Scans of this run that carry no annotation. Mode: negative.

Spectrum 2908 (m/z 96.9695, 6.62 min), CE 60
78.959	100
96.970	9

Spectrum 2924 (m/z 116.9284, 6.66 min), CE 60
99.926	87
116.929	100

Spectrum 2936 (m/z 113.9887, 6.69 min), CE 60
68.996	100
69.999	96
113.989	4

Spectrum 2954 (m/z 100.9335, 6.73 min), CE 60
59.014	1
73.030	2
83.931	17
100.934	100

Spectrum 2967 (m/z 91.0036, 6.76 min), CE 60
65.944	92
67.338	100
85.165	98

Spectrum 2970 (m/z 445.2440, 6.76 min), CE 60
59.014	5
68.996	100
71.014	5
78.959	13
96.970	8
112.986	45
306.691	2
327.213	3
333.786	3
392.691	3
421.137	3

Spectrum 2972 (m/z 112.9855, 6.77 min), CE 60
68.996	100
112.986	2

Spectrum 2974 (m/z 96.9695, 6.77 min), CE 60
78.959	100
96.970	9

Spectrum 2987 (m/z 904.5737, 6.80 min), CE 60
68.996	100
110.976	3
112.986	75
790.582	8

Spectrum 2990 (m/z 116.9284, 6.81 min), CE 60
99.926	92
116.929	100

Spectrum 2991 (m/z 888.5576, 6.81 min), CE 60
78.959	100
96.970	74

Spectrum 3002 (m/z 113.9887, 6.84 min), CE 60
68.996	100
69.999	95
113.989	5

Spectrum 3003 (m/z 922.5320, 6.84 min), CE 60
99.926	5
100.934	100
115.921	29
130.944	25

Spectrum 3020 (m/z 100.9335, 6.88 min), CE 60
59.014	1
73.029	1
83.931	15
100.934	100

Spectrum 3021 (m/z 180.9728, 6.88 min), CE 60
59.014	2
68.996	100
78.959	3
86.986	24
112.986	44

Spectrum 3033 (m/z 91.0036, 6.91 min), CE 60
52.176	68
73.038	83
74.866	95
85.595	100

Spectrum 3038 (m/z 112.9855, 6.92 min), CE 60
68.996	100
112.986	2

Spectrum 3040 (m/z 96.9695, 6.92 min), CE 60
78.959	100
96.970	9

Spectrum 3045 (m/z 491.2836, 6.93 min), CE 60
59.014	4
68.996	100
71.014	3
101.025	2
112.986	48
119.050	8
161.046	2
163.040	3
313.167	3

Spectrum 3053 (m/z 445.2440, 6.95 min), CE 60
59.014	3
68.996	100
112.986	48
197.119	3

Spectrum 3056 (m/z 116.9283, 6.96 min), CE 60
99.926	83
116.929	100

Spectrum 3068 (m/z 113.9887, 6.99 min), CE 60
68.996	100
69.999	98
113.989	5

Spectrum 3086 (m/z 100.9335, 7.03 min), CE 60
59.014	1
73.029	2
76.097	1
83.931	17
100.934	100

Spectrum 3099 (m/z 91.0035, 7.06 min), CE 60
50.391	74
50.978	70
58.794	70
59.159	75
60.081	68
65.062	85
87.149	100

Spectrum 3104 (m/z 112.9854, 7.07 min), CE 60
68.996	100
112.986	2

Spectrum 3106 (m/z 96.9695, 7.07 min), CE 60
78.959	100
96.970	9

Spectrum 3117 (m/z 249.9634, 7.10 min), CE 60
58.992	7
60.987	28
68.996	100
69.999	32
112.986	39
113.989	40
154.974	21
155.977	21

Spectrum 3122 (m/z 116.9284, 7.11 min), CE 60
99.926	88
116.929	100

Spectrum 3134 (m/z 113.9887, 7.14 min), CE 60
68.996	100
69.999	94
113.989	5

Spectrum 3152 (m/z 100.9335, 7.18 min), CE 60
59.014	1
73.030	1
83.931	19
98.932	1
100.934	100

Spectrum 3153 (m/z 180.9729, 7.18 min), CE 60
68.996	100
78.959	2
86.986	19
112.986	40

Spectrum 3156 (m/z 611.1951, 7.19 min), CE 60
68.996	100
78.959	2
96.970	3
112.986	47

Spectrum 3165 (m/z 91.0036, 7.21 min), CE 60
50.267	73
60.921	76
62.304	91
74.270	100
86.964	94

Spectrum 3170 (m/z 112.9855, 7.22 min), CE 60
68.996	100
112.986	2

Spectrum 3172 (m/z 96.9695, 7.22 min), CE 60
78.959	100
96.970	8

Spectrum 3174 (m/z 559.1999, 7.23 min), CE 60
68.996	100
78.959	13
96.970	7
112.986	49

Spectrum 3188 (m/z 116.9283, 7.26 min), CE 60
99.926	89
116.929	100

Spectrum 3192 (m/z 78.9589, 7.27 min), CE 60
62.964	1
78.959	100

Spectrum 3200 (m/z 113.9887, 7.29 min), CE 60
68.996	100
69.999	96
113.989	5

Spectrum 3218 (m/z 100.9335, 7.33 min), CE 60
73.029	1
83.931	18
98.932	1
100.934	100

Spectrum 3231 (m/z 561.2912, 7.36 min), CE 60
59.014	5
68.996	78
71.014	2
78.959	100
80.963	12
96.970	66
98.974	12
99.926	3
100.934	9
112.986	36
114.949	4
115.921	3
116.929	4
142.057	3
183.103	6
185.143	3
224.170	3
228.289	3
261.282	2

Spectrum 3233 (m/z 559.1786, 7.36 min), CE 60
68.996	25
78.959	100
96.970	62
112.986	11

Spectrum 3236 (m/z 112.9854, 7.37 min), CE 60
68.996	100
112.986	3

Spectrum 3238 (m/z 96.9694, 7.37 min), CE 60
78.959	100
96.970	9

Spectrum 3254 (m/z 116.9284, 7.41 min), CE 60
99.926	88
116.929	100

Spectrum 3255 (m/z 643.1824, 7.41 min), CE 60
57.035	9
68.996	16
78.959	2
86.987	3
100.933	2
112.986	100
121.030	9
179.072	14
209.002	3
435.703	2
470.226	3
518.333	3
591.822	2

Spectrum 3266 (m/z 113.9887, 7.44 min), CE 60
68.996	100
69.999	97
113.989	4

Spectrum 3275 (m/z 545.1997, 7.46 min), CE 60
78.959	100
96.970	66

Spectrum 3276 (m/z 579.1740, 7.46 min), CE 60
83.931	2
99.926	37
100.934	100
115.921	28
116.929	62
130.944	23

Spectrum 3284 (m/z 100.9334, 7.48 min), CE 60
59.014	1
73.030	2
83.931	17
98.932	1
100.934	100

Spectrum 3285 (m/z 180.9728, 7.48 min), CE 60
59.014	2
68.996	100
86.986	21
112.986	41

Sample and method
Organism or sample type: Quercus ilex
MS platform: Thermo Q Exactive Orbitrap
Method: negative mode
Treatment: control (watered, not inoculated)
Material: leaf
Time: day 12
Sample: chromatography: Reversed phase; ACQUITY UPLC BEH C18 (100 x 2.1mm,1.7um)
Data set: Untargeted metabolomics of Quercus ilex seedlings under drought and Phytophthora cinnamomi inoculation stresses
